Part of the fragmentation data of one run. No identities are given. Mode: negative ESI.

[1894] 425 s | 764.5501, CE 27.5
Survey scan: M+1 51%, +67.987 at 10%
{"ms2": [[764.5502,999],[91.9743,74],[303.2330,69],[279.2334,57],[84.9543,48],[277.2160,19],[152.9981,12],[495.7555,12],[115.0899,12]]}

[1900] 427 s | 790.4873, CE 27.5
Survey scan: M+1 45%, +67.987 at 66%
{"ms2": [[112.9870,999],[91.9783,416],[91.9724,376],[779.5553,256],[353.0438,231],[371.0016,204],[371.8363,200],[60.0040,180]]}

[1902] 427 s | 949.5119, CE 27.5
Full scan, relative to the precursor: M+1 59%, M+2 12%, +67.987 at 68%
{"ms2": [[112.9871,999],[91.9779,223],[180.9744,113],[91.9716,108],[535.3858,65],[304.3691,52],[110.9263,51]]}

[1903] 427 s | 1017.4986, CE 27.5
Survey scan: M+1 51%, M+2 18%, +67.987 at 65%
{"ms2": [[112.9870,999],[91.9780,260],[180.9738,168],[91.9720,163],[248.9599,128],[921.9734,113],[578.7025,97],[393.1174,96],[227.2609,91],[245.8193,89],[174.8269,86],[110.9413,86],[83.9607,81]]}

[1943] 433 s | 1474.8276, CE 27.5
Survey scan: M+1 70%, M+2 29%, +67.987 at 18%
{"ms2": [[405.1518,999],[1022.6630,957],[830.1354,815],[119.0358,740],[439.2127,706],[353.8791,679],[639.8527,679],[1026.7732,635],[269.8758,573]]}

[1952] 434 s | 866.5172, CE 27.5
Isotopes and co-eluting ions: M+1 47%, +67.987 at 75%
{"ms2": [[112.9873,999],[91.9749,583],[396.7447,139],[391.2182,132],[694.6108,128],[404.1143,124],[480.6605,124],[105.9603,107],[89.0602,104]]}

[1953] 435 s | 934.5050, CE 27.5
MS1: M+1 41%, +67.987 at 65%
{"ms2": [[112.9871,999],[91.9770,437],[198.0559,124],[842.7848,119],[762.7375,116]]}

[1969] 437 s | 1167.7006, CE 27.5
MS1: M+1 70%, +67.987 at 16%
{"ms2": [[91.9772,999],[306.0839,720],[1167.6974,303],[755.0966,285],[749.7641,263],[687.9675,256],[545.1682,234],[599.8355,228],[93.0316,224],[200.1777,212]]}

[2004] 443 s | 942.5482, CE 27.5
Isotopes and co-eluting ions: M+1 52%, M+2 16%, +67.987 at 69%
{"ms2": [[112.9871,999],[91.9769,172],[303.2344,62],[91.9718,56]]}

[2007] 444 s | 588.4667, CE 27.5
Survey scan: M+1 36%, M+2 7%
{"ms2": [[588.4670,999],[91.9778,18],[91.9715,10],[145.9965,6],[479.1200,5],[274.8662,5]]}

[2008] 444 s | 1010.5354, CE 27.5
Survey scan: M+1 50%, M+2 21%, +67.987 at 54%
{"ms2": [[112.9869,999],[91.9755,253],[632.9149,60],[737.4531,54]]}

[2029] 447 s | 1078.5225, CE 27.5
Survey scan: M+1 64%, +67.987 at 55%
{"ms2": [[112.9872,999],[91.9745,525],[286.2052,103],[162.4016,92],[95.3522,87]]}

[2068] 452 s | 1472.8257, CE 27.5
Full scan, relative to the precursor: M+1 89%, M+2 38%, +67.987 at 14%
{"ms2": [[1472.8165,999],[306.0834,964],[1135.4480,183],[447.9823,183],[725.4738,180],[158.0471,179],[465.4069,176],[1165.7489,175],[1298.3560,156],[278.8787,155]]}

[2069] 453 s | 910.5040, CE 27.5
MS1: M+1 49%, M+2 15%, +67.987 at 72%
{"ms2": [[112.9872,999],[91.9759,425],[646.9722,99],[361.7693,90],[97.9498,86],[575.1030,85],[82.9473,73]]}

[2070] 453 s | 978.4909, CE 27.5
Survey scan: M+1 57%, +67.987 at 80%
{"ms2": [[112.9871,999],[91.9754,340],[938.9349,90],[601.2291,89],[446.0576,82],[95.0320,67]]}

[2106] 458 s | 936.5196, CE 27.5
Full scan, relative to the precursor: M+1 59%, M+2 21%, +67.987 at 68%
{"ms2": [[112.9871,999],[91.9723,88],[91.9783,87],[387.7278,56],[512.1760,53],[620.9185,48],[580.9404,45],[595.7190,44],[374.9017,43],[67.0653,38]]}

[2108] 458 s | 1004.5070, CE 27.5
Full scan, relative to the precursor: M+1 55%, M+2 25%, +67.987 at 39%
{"ms2": [[112.9871,999],[91.9749,215],[438.1584,74],[372.2529,74],[69.9676,55]]}

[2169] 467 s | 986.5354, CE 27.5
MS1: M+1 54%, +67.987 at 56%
{"ms2": [[112.9871,999],[91.9749,169],[825.8289,46],[554.1959,45],[160.1178,41],[78.1044,36]]}

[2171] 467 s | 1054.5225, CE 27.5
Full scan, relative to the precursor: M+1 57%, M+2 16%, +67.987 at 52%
{"ms2": [[112.9871,999],[91.9750,330],[822.9961,83],[120.1265,79],[593.8080,74],[399.8626,74],[394.3234,71],[85.1194,62]]}

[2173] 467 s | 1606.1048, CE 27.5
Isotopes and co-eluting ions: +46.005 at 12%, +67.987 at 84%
{"ms2": [[279.2321,999],[303.2326,729],[280.2359,278],[514.2501,257],[253.2167,233],[487.4018,201],[318.7101,185],[351.8662,182],[185.7766,173],[286.1507,170],[151.2037,128],[146.3223,118],[146.0020,117]]}

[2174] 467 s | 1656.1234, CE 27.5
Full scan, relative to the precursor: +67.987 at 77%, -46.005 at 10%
{"ms2": [[303.2323,999],[279.2320,548],[1211.2928,288],[734.2413,243],[733.6173,242],[1299.2928,240],[476.0526,218],[289.9498,203],[250.6900,161],[136.9199,153],[128.0361,147],[208.2995,146]]}

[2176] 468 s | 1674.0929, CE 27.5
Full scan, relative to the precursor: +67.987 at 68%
{"ms2": [[830.7033,999],[647.2491,928],[707.1689,923],[313.3927,911],[635.5184,909],[563.4207,833],[973.2296,828],[647.1170,792],[453.6993,777],[378.3344,765],[159.8796,582],[163.7945,535],[144.1916,482]]}

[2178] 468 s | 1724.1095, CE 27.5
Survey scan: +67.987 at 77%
{"ms2": [[181.7097,999],[125.6519,719]]}

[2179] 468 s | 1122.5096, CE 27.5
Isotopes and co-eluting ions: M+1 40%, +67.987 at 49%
{"ms2": [[112.9867,999],[91.9728,480],[91.9790,230],[180.9739,186],[846.2481,156],[320.2707,138],[313.2706,135],[172.0417,120]]}

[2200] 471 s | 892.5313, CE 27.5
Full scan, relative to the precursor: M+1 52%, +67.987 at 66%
{"ms2": [[112.9872,999],[91.9756,540],[449.8630,146],[124.1284,135],[168.0488,126],[262.3177,121]]}

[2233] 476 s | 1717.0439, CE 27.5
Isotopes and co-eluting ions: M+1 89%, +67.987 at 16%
{"ms2": [[857.5236,999],[1335.0415,871],[241.0127,811],[1498.0446,792],[255.2346,788],[658.2591,763],[449.1180,691],[808.5393,683],[402.0016,645],[459.2379,629],[687.2379,620],[214.8686,561],[184.7835,435],[173.9512,421]]}

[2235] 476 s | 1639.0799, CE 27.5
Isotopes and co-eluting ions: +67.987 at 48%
{"ms2": [[858.5219,999],[857.5233,712],[303.2340,507],[255.2336,455],[241.0127,390],[553.2794,258],[304.2363,229],[391.2278,193],[1138.3059,173],[1056.7493,156],[1242.2574,145],[335.8604,131],[572.2865,123],[281.2485,117]]}

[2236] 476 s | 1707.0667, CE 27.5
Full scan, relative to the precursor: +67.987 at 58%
{"ms2": [[857.5157,999],[858.5238,547],[241.0129,305],[303.2326,270],[255.2338,231],[669.4672,190],[391.2291,183],[895.6996,163],[1049.5068,159],[447.4357,145],[436.5902,119],[267.7224,103],[146.5186,88]]}

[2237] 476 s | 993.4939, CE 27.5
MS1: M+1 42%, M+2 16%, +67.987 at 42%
{"ms2": [[91.9777,999],[857.5172,831],[303.2330,385],[91.9715,351],[255.2347,296],[553.2783,224],[241.0135,177],[191.0340,167],[931.5843,161],[391.2241,157],[240.2081,137]]}

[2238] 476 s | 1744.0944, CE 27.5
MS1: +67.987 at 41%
{"ms2": [[1496.1459,999],[171.0235,582],[156.9526,521],[121.2586,320]]}

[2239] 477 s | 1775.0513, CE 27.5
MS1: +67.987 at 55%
{"ms2": [[857.5189,999],[858.5236,805],[1281.9069,306],[1710.0121,290],[1053.3605,262],[391.2243,214],[303.2326,210],[255.2340,207],[241.0123,160],[160.8600,143],[186.3392,127],[137.0993,122],[123.5011,114],[138.3738,111]]}

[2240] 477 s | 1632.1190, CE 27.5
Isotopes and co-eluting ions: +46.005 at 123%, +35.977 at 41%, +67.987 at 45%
{"ms2": [[279.2325,999],[303.2328,417],[791.5697,221],[1304.3264,218],[119.4467,96]]}

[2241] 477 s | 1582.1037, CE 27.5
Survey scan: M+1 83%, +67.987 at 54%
{"ms2": [[279.2327,999],[766.5474,247],[740.5286,220],[1269.2578,182],[1539.7092,162],[279.2603,148],[384.7151,127],[235.6756,125],[378.0891,124],[208.4371,108],[150.7201,101],[182.2979,90],[115.5057,90]]}

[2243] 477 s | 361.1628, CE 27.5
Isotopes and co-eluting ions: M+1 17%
{"ms2": [[236.1058,999],[221.1545,517],[91.9737,420],[293.1753,284],[361.1634,95],[229.1019,94],[126.8483,85],[334.3940,85],[325.2375,83],[273.2242,83],[69.9163,69]]}

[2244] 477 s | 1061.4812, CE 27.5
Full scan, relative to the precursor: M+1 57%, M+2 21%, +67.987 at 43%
{"ms2": [[91.9759,999],[857.5172,668],[711.6750,257],[99.8699,213],[141.0297,200]]}

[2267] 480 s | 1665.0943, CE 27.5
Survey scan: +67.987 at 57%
{"ms2": [[883.5328,999],[281.2489,326],[303.2336,282],[241.0124,263],[417.2432,119],[804.5479,115],[1104.2255,106],[579.2878,105],[152.9964,88],[213.0601,87],[270.3427,83],[182.8222,82],[145.1941,61]]}

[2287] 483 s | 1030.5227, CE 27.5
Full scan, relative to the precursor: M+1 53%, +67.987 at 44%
{"ms2": [[112.9871,999],[91.9774,205],[88.2277,70],[79.0995,64],[99.2822,62],[85.8495,61],[256.3488,60],[120.7310,55],[75.2962,51]]}

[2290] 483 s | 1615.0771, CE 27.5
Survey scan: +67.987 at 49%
{"ms2": [[833.5220,999],[241.0120,247],[279.2334,191],[255.2330,149],[553.2756,136],[860.8929,120],[677.8369,118],[457.5263,100],[294.9007,97],[348.3951,96],[199.0652,96],[307.0492,93],[249.1227,90],[241.8316,89]]}

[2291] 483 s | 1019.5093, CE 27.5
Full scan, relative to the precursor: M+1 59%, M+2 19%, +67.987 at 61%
{"ms2": [[91.9764,999],[883.5325,595],[303.2323,321],[281.2487,302],[241.0109,196],[136.8506,130],[770.6998,123],[422.0651,118],[271.8196,117],[367.9790,113],[431.1247,113],[242.0869,111]]}

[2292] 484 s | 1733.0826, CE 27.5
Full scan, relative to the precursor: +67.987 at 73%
{"ms2": [[883.5320,999],[884.5438,480],[1696.9425,437],[281.2483,389],[241.0127,373],[576.3782,366],[595.5165,354],[422.4781,340],[487.8901,325],[528.7393,323],[301.4205,315],[218.7622,270],[289.8365,254],[168.1115,244]]}

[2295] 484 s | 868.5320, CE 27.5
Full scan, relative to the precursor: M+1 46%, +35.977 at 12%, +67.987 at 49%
{"ms2": [[112.9873,999],[91.9764,918],[467.5269,180],[307.2738,173],[117.0786,173],[218.7722,159],[80.0983,145],[66.0857,140]]}

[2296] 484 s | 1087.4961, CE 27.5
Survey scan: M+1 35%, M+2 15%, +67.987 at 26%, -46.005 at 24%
{"ms2": [[883.5444,999],[91.9730,827],[91.9794,310],[330.9801,254],[277.9048,226],[934.5632,223],[577.3224,219],[281.2477,211],[452.7805,207],[184.0826,179]]}

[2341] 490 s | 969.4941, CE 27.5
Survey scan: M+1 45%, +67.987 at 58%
{"ms2": [[833.5229,999],[91.9734,792],[279.2337,541],[881.1025,307],[241.0117,296],[250.8173,242],[497.2332,237],[108.9145,209],[217.0670,208]]}

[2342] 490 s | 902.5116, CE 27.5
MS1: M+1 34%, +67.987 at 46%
{"ms2": [[834.5235,999],[91.9755,745],[279.2339,344],[241.0119,177],[255.2342,153],[280.2364,145],[756.8055,142],[112.9424,135],[180.8460,130],[107.9580,125],[126.8609,120],[95.8976,116]]}

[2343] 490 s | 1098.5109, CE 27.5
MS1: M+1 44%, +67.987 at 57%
{"ms2": [[112.9874,999],[91.9758,586],[601.2990,155],[609.9929,144],[730.2541,135],[437.9437,126],[98.0660,107]]}

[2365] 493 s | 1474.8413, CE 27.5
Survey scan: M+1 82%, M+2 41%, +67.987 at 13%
{"ms2": [[1474.8285,999],[306.0830,981],[158.0470,253],[1024.9725,157],[154.0526,145],[116.0369,144],[1167.7433,138],[365.7045,130],[560.2149,129],[352.7068,123]]}

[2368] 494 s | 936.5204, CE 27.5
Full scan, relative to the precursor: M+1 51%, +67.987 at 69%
{"ms2": [[112.9871,999],[91.9738,199],[266.9711,64],[125.9818,56]]}

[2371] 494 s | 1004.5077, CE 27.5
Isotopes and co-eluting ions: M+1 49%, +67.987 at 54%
{"ms2": [[112.9871,999],[91.9734,299],[180.9739,103],[801.4371,94],[128.0827,82],[599.7231,80],[296.8930,74],[238.1947,69]]}

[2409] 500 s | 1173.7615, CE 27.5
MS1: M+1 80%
{"ms2": [[1173.7631,999],[257.1548,190],[91.9785,146],[91.9723,118],[797.3817,53],[535.8072,47],[384.4154,42],[195.2317,41],[100.0639,41],[91.8989,39],[82.0631,37]]}

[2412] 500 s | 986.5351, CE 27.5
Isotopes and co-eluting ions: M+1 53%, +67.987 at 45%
{"ms2": [[112.9871,999],[91.9781,67],[91.9722,63],[670.8719,44],[506.0120,42],[904.7820,40],[230.0978,37],[438.3775,36],[71.0152,35],[455.1202,35],[93.8563,34],[89.9184,32],[87.0038,31]]}

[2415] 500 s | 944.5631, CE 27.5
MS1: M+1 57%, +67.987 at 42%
{"ms2": [[112.9872,999],[91.9760,657],[814.8376,488],[647.8251,445],[528.7380,404],[67.9036,399],[340.1095,377],[334.3309,365],[80.8915,325]]}

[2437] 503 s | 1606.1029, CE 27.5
{"ms2": [[255.2336,999],[277.2175,676],[327.2330,662],[790.5507,624],[1121.8689,486],[1022.4638,477],[1300.8939,456],[1136.3351,405],[428.0995,378],[283.2430,346],[344.6693,312],[250.8336,280],[184.7119,272],[172.3892,264]]}

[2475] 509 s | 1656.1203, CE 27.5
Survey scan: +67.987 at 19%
{"ms2": [[327.2332,999],[255.2332,695],[790.5403,566],[283.2433,410],[480.3085,202],[168.0442,60],[224.0699,35],[229.1961,35],[279.2680,27],[498.9477,27],[408.1090,26],[298.7703,22],[238.9178,20],[126.7223,19]]}

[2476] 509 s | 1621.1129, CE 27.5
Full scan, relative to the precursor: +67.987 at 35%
{"ms2": [[687.5434,999],[112.9870,751],[1374.3960,149],[1219.4435,137],[842.9629,130],[1122.1528,129],[766.1048,125],[871.2641,123],[414.3594,112],[307.9337,111],[222.6434,91],[153.4780,80],[117.5031,70],[140.1787,67]]}

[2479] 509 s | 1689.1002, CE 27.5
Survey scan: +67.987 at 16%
{"ms2": [[1216.6259,999],[1019.5719,880],[687.5429,833],[300.0316,769],[320.1841,682],[332.1209,649],[232.9828,605],[213.7960,549],[188.2010,524],[207.0931,517],[137.2473,459],[190.4175,455],[127.2600,451],[167.6814,448]]}

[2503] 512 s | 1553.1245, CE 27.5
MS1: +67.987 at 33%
{"ms2": [[687.5451,999],[168.0437,78],[327.2328,47],[790.5422,36],[255.2346,26],[639.4373,16],[467.1241,14],[408.8928,12],[283.2444,11],[148.6889,11],[233.7569,11],[188.2359,11],[159.7567,10]]}

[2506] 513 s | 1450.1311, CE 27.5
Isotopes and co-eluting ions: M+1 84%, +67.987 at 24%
{"ms2": [[687.5456,999],[168.0442,117],[558.7709,49],[673.3499,48],[707.9917,46],[173.8113,44],[149.0268,39],[184.9995,39],[200.7820,39]]}

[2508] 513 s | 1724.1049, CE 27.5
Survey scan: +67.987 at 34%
{"ms2": [[1578.5370,999],[1421.9510,922],[460.0050,749],[450.8445,713],[152.3131,466],[121.6672,406],[138.3230,397]]}

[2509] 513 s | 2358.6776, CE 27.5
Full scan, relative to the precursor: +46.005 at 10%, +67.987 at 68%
{"ms2": [[687.5464,999],[688.5425,135],[893.6113,119],[1015.5635,117],[384.2184,101],[446.8012,94],[228.6099,77],[231.8088,76],[281.1003,74],[166.3690,70]]}

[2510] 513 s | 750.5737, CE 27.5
{"ms2": [[255.2333,999],[227.2023,899],[690.5358,113],[168.0443,68],[91.9759,37],[452.2783,35],[480.3079,29],[224.0696,24],[78.9593,19],[689.5520,16],[199.1711,15]]}

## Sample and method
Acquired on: Thermo Q Exactive Orbitrap
Run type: pooled QC
Run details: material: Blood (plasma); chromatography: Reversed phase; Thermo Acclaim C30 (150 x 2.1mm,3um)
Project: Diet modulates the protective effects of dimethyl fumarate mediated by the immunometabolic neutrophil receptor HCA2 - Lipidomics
